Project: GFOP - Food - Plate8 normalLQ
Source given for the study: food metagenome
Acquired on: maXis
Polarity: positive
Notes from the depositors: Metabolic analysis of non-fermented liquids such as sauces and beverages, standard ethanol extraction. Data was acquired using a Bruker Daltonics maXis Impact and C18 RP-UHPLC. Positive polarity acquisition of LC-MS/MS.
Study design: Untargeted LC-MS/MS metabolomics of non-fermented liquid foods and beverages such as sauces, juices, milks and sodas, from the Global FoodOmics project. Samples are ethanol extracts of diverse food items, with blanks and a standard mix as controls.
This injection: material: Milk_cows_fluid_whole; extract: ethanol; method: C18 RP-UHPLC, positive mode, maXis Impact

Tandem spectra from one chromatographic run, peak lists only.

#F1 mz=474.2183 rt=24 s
strong (>30%): 132.1020 86.0976
medium (5-30%): 132.0798 133.1060 163.0614
weak (<5%): 145.0495

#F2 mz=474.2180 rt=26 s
strong (>30%): 132.1012 132.0786 86.0974
medium (5-30%): 163.0596 133.1023 131.0829 145.0488
weak (<5%): 90.0554

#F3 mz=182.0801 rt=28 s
strong (>30%): 150.0556 148.0392 122.0596
medium (5-30%): 94.0661 151.0584 166.0510
weak (<5%): 168.0643 92.0511 106.0627 138.0547

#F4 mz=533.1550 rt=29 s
strong (>30%): 362.0965 272.0652 191.0390 353.0930
medium (5-30%): 281.0706 263.0583 200.0447 344.0855 363.1003 321.0474 279.0337 354.0901 195.0870 182.0343 251.0608 381.0713
weak (<5%): 161.0300 365.0956 145.0507 323.0840 364.0874 219.0179

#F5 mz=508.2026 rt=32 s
strong (>30%): 166.0864 120.0815
medium (5-30%): 167.0904 121.0851 149.0600
weak (<5%): 131.0517

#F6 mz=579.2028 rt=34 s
strong (>30%): 237.0868 220.0604 192.0657
medium (5-30%): 136.0756 174.0546 202.0509 164.0705 238.0916 146.0611 221.0645 191.0811 150.0552
weak (<5%): 193.0678

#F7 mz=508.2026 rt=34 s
strong (>30%): 166.0861 120.0804
medium (5-30%): 167.0899 145.0490 121.0861 365.1056 163.0630

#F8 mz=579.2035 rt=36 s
strong (>30%): 237.0869 220.0615 192.0666
medium (5-30%): 174.0543 136.0766 365.1062 146.0604 202.0479 238.0887 164.0704 193.0683 362.0973 221.0635 150.0589
weak (<5%): 94.0662 191.0778 203.0506 209.0931

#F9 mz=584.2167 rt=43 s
strong (>30%): 365.1049
medium (5-30%): 366.1107 242.0121 162.0561
weak (<5%): 163.0613

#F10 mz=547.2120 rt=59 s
strong (>30%): 188.0714
medium (5-30%): 205.0963 146.0591 189.0771 365.1047
weak (<5%): 118.0639 163.0586

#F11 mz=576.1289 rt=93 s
strong (>30%): 254.0337 415.0825 272.0441 397.0704 236.0239
medium (5-30%): 228.0544 345.1118 210.0446 416.0824 327.1035 192.0344 371.0905 255.0368 218.0119 105.0336 346.1158 277.0036 398.0728 273.0478
weak (<5%): 328.1061 417.0854 358.0589 433.0938 180.0649 174.0242 353.0794

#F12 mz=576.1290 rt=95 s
strong (>30%): 415.0820 254.0341 272.0439 236.0232 397.0705 228.0543 210.0452 345.1122
medium (5-30%): 327.1023 416.0827 192.0330 371.0944 218.0127 398.0722 255.0350 346.1151 277.0023 105.0337 358.0601 237.0267 273.0466
weak (<5%): 180.0645 353.0814 295.0130 328.1062 174.0223 433.0939 376.0702

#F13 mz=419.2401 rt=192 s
strong (>30%): 239.1504 185.1044
medium (5-30%): 256.1758 391.2438 240.1550 149.0224 197.1288 348.1660 173.1295 392.2485 115.0870
weak (<5%): 112.0876 275.1487 136.0728 276.1690 169.1372 72.0802

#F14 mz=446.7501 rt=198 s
strong (>30%): 389.2200 181.1166 195.1133 292.1649 213.1220
medium (5-30%): 361.2241 390.2236 244.1407 126.0570 167.1174 70.0672 310.1690 391.2278 293.1681 133.0899 264.1678 196.1202 230.1386
weak (<5%): 116.0733 214.1244

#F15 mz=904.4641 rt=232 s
strong (>30%): 904.4630 431.2150 530.2835 215.1398 659.3228
medium (5-30%): 502.2879 512.2716 774.3574 187.1440 316.1501 445.1931 641.3146 413.2029 887.4407 316.1860 773.3687 375.1860 690.3297 531.2874 660.3250 432.2195 330.1688 246.1452 217.0819 417.1979 399.1893 474.2548 756.3450

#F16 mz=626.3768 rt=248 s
strong (>30%): 623.0322
medium (5-30%): 129.1028 624.0355 230.1502 329.2178 541.0082 442.3022 233.1287 256.1645 311.2071 261.1215 369.2536
weak (<5%): 626.3761 559.0230 622.0292 330.2225 130.1053

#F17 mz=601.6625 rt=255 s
strong (>30%): 217.1340 227.1029 143.1176 245.1272 120.0821 326.1690 199.1087 544.9573
medium (5-30%): 171.1128 545.6274 129.1015 70.0652 186.1235 218.1366 243.1347 72.0825 545.2961 228.1059 405.7285 471.2209 462.2391 473.2305 374.1722 141.1021 327.1739 169.0965 240.1342 443.2605

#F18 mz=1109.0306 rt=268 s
strong (>30%): 415.2343 1109.0300 212.1027 950.9583 951.4586
medium (5-30%): 211.1441 416.2368 951.9632 183.1486 422.2400 527.2452 316.1492 845.4112 546.2742 737.3834 952.4606 413.2032 318.1790 845.9127 1007.4914 86.0977 184.1075 394.2459 1006.4896 309.1555 205.0967 624.2990
weak (<5%): 213.1047

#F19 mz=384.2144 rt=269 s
strong (>30%): 184.0733
medium (5-30%): 104.1082 124.9992 201.1485 86.0984 185.0767 384.2167

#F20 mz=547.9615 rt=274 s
strong (>30%): 120.0815 267.1486
medium (5-30%): 217.1329 129.1019 295.1466 227.1016 245.1263 121.0838 326.1724 186.1248 467.2586 199.1058 219.1486 268.1559 141.1035 467.7559 70.0670 394.2117 461.2703 333.1911 218.1387 327.1742 169.0927 247.1443 465.2461
weak (<5%): 276.1559 365.1013 296.1401

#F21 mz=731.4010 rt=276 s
strong (>30%): 187.1442 215.1377
medium (5-30%): 116.0699 211.1449 188.1473 217.0813 183.1476 216.1420 110.0730 365.1037 431.2145 326.2044 316.1732 673.8679 722.8948 644.0135 478.2751 530.2868 559.2443 674.3690 607.3171 494.2431 413.2006
weak (<5%): 723.3925 729.4075 617.3243 251.1514 184.1506

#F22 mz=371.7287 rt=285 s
strong (>30%): 155.0813 284.1387 127.0864 183.1488 86.0976 256.1469
medium (5-30%): 217.1352 195.1493 302.1469 156.0850 211.1454 274.1548 223.1403 72.0832 70.0662 120.0819 245.1281 268.1667 118.0858 128.0889 285.1464 138.0752 186.1092 231.1668 136.0768
weak (<5%): 184.1529

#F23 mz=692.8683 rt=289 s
strong (>30%): 267.1490 295.1440 120.0811 676.3649 227.1033
medium (5-30%): 326.1727 394.2123 268.1523 245.1273 296.1473 217.1335 351.2012 677.3689 460.7480 204.1356 471.2253 247.1459 450.2715 219.1499 395.2169 473.2373 199.1084 461.2479 318.1814 327.1746 169.1003 445.2449 374.1696

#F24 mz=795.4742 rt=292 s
strong (>30%): 795.4733 231.1701 326.1711 280.1665 211.1444 441.3065 199.1079 183.1493 393.2486 209.0929 227.1030 439.2544 86.0973
medium (5-30%): 308.1608 680.3935 478.2670 421.2433 680.8919 736.9321 169.1336 324.2294 197.1286 552.3214 737.4335 496.2769 181.0978 72.0823 566.3196

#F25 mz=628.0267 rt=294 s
strong (>30%): 136.0767 292.1281 181.0974 421.1701 231.1682
medium (5-30%): 86.0970 169.1335 197.1307 625.0343 293.1330 70.0679 258.1105 264.1337 183.1494 275.1019 497.3040 118.0881 617.2978 310.2181 467.2682 182.0999 230.1123 232.1716 211.1429 404.1418 147.0479 212.0990 365.1135

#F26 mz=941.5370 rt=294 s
strong (>30%): 941.5404 292.1297 421.1714 136.0759 441.3072 181.0977
medium (5-30%): 730.3754 730.9575 231.1710 211.1454 731.4553 825.9564 197.1280 258.1074 882.9979 275.1029 826.4531 617.2938 882.4929 422.1727 826.9515 293.1305 731.3784 169.1331 442.3107 795.9734 264.1322 615.8695

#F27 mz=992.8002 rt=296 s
strong (>30%): 653.3611 534.2576 405.2112 762.4163 762.0800 761.7454 453.2446 296.1975 258.1097 654.3662 197.1279 340.1617 638.3505 441.3099
medium (5-30%): 635.3498 843.4660 882.4938 545.7958 730.9561 583.3182 244.1677 226.1184 939.0350 762.7487 834.4761 939.5378 231.1717 636.3409

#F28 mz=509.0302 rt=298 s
strong (>30%): 136.0756 249.1597
medium (5-30%): 181.0971 86.0984 169.1362 277.1536 258.1091 292.1317 405.2150 279.0420 84.0456 70.0685 230.1151 197.1296 466.2483 212.1003 240.0962 507.2696 137.0780 213.0855 355.1627 227.1030 458.2369 358.1954 167.0847 460.2382 119.0490 409.2042

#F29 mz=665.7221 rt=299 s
strong (>30%): 136.0762 249.1605 405.2135 231.1710 258.1089 86.0976 277.1550 534.2556 169.1332 292.1290 101.0722 183.1496
medium (5-30%): 197.1282 230.1141 421.1720 70.0667 211.1441 241.0820 250.1627 118.0858 535.2578 622.0286 181.0975 510.8046 406.2162 310.2104 240.0974 355.1632

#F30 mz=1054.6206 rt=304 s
strong (>30%): 1054.6198 647.3401
medium (5-30%): 292.1293 227.1757 421.1721 441.3080 518.2979 648.3431 136.0763 534.2555 390.2386 939.5392 956.5455 199.1806 939.0369 996.0802 258.1079 843.4612 619.3448 995.5806 407.2668 730.9531 211.1440 940.0413 996.5795 405.2142 957.5472 731.4551

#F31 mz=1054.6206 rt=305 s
strong (>30%): 1054.6207 647.3401 292.1289 227.1753
medium (5-30%): 421.1721 441.3075 518.2972 648.3438 136.0762 534.2567 199.1808 390.2389 956.5455 939.0372 939.5372 619.3457 258.1081 843.4609 996.0794 995.5798 730.9522 211.1441 407.2653 231.1709 405.2135 519.2984 957.5496 941.0369

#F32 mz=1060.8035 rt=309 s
strong (>30%): 527.2825
medium (5-30%): 528.2845 323.1720 300.1920 430.2301 187.1436 410.2053 395.2296 226.1175 120.0811 674.3465 526.2671 529.2889 215.1406 205.1170 762.4154
weak (<5%): 509.2695 673.3462 431.2326 638.3522 295.1730 583.3217 428.2174 377.2218 211.1461 296.1617 762.0789 761.7465

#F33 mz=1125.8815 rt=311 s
strong (>30%): 197.1285 731.4533 441.3090 136.0755 310.2141 231.1694 730.9510 421.1719 169.1333 258.1086 292.1301 1094.6694 213.1612 1095.6694 1013.8785 615.8708 616.3713 185.1657 1014.2148 731.9570 749.0735 120.0800 86.0981 1013.5411 405.2115
medium (5-30%): 211.1406 836.1312 1014.5463

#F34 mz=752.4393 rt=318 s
strong (>30%): 185.1651 169.1336 120.0820 261.1587 86.0974 136.0753 226.1165 197.1290 231.1702 233.1650
medium (5-30%): 213.1606 70.0671 425.2486 292.1303 374.2446 524.3176 183.1489 233.1292 211.1446 101.0718 198.1249 354.2120 750.4301 249.1604 421.1743 258.1092 186.1687 741.9360

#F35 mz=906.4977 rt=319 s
strong (>30%): 185.1646 169.1334 213.1600 197.1299 226.1207 136.0771 86.0978 120.0820 524.3192
medium (5-30%): 425.2503 354.2119 231.1706 211.1429 310.2143 233.1271 649.3306 186.1692 720.4391 292.1302 525.3207 356.1923 649.8309 426.2518 779.4063 143.1171 198.1283 613.7996 339.1975

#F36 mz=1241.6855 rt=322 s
strong (>30%): 1241.6844 1131.5781 441.3089 864.4512 730.9550 1151.6936 1131.0784 864.9525 734.3765 921.4958 920.9915 807.9099 649.3221 731.4540 1132.0774 808.4105 1152.6987 734.8756 722.8561 649.8237 865.4510 779.3977 921.9978 1094.6738 421.1740 613.8038 1067.0554 723.3561

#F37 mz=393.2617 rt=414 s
strong (>30%): 393.2634
medium (5-30%): 391.2841 391.2486

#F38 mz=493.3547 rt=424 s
strong (>30%): 184.0732 490.3421
medium (5-30%): 104.1082 491.3440 478.3279 313.2761 86.0984
weak (<5%): 133.0889 125.0001 258.1115 105.1136 403.1978 353.2639 185.0819

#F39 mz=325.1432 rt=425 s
strong (>30%): 167.0862 223.0744 195.0798 205.0675 179.0856 178.0768 233.0590
medium (5-30%): 177.0701 251.1082 196.0848 168.0897 194.0702 205.1049 224.0786 165.0702 152.0635 206.0715 145.0300 251.0733 166.0756 145.0492 233.0936 234.0624 180.0911 129.0675 207.0719

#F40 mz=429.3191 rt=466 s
strong (>30%): 429.3195
medium (5-30%): 165.0904
weak (<5%): 166.0952 365.1030 137.0912

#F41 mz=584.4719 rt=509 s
strong (>30%): 133.0869 177.1126 89.0614 371.2276
medium (5-30%): 372.2318 365.1035 584.4732 327.1938 387.2385 558.0210 134.0906

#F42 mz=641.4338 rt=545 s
strong (>30%): 641.4338
medium (5-30%): 365.1038 563.3795 447.2998 117.0946 389.2489 175.1431 214.2543 505.3405 621.4163

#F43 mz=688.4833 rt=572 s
strong (>30%): 184.0735 549.4908
medium (5-30%): 550.4999 145.0476 337.2672 163.0593 307.2696 389.2510

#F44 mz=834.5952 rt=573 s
strong (>30%): 184.0737 236.2354 307.2624
medium (5-30%): 492.4763 237.2388 493.4810 165.0905 264.2703 365.1057 474.4723 133.0878 263.2356 185.0766 339.2914 817.5798 265.2717 254.2500 402.4083 309.2775 575.4949 816.5863
weak (<5%): 573.4845

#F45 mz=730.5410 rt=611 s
strong (>30%): 589.5200 590.5233 184.0747
medium (5-30%): 109.1032 339.2883 591.5361 307.2676 365.1102 337.2710 340.2946
weak (<5%): 251.2316 589.4311 125.0011 135.1216 265.2494 151.1137

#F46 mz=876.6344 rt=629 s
strong (>30%): 307.2635
medium (5-30%): 308.2648 165.0904 133.0849 263.2378 874.7403 245.2266 309.2763 429.3767 177.1123 365.1063 195.1252 863.0680 862.5637 424.3145
weak (<5%): 351.2938 873.2824 89.0606 865.6463 541.3703 821.6069 585.3914 283.1762 863.5617 175.1489 239.1483 246.2250 149.1285

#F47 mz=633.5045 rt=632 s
strong (>30%): 200.2379 633.5076
medium (5-30%): 201.2398 355.2842 383.3204 523.4641 377.2675 365.1082
weak (<5%): 211.2066 405.3033 431.3538 524.4723 545.4564 546.4547

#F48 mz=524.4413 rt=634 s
strong (>30%): 522.5968 165.0905
medium (5-30%): 191.1391 365.1080 521.5875
weak (<5%): 381.3267 166.0969 192.1428

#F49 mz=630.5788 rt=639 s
strong (>30%): 200.2372
medium (5-30%): 355.2844 201.2413 383.3125 523.4696 211.2071
weak (<5%): 545.4546 431.3601 109.1026 524.4711

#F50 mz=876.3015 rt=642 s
strong (>30%): 307.2628
medium (5-30%): 308.2651 133.0863 165.0902 263.2366 245.2266 309.2773 874.7490 89.0618 863.0620 873.6174
weak (<5%): 541.3718 195.1225 365.1063 873.9525 166.0918 872.9470 874.1048 585.3973 629.4231 873.2803 177.1102 821.6159 283.1765 109.1006 239.1485 862.5662 95.0862

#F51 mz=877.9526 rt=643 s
strong (>30%): 307.2628 877.9550
medium (5-30%): 133.0869 308.2668 263.2369 165.0899 245.2257 177.1134 195.1229 585.3960 862.5557 541.3713
weak (<5%): 89.0596 863.0682 874.7475 309.2743 351.2903 525.2903 95.0868 147.1172 451.3547 875.7494 121.1012 149.1310 365.1080
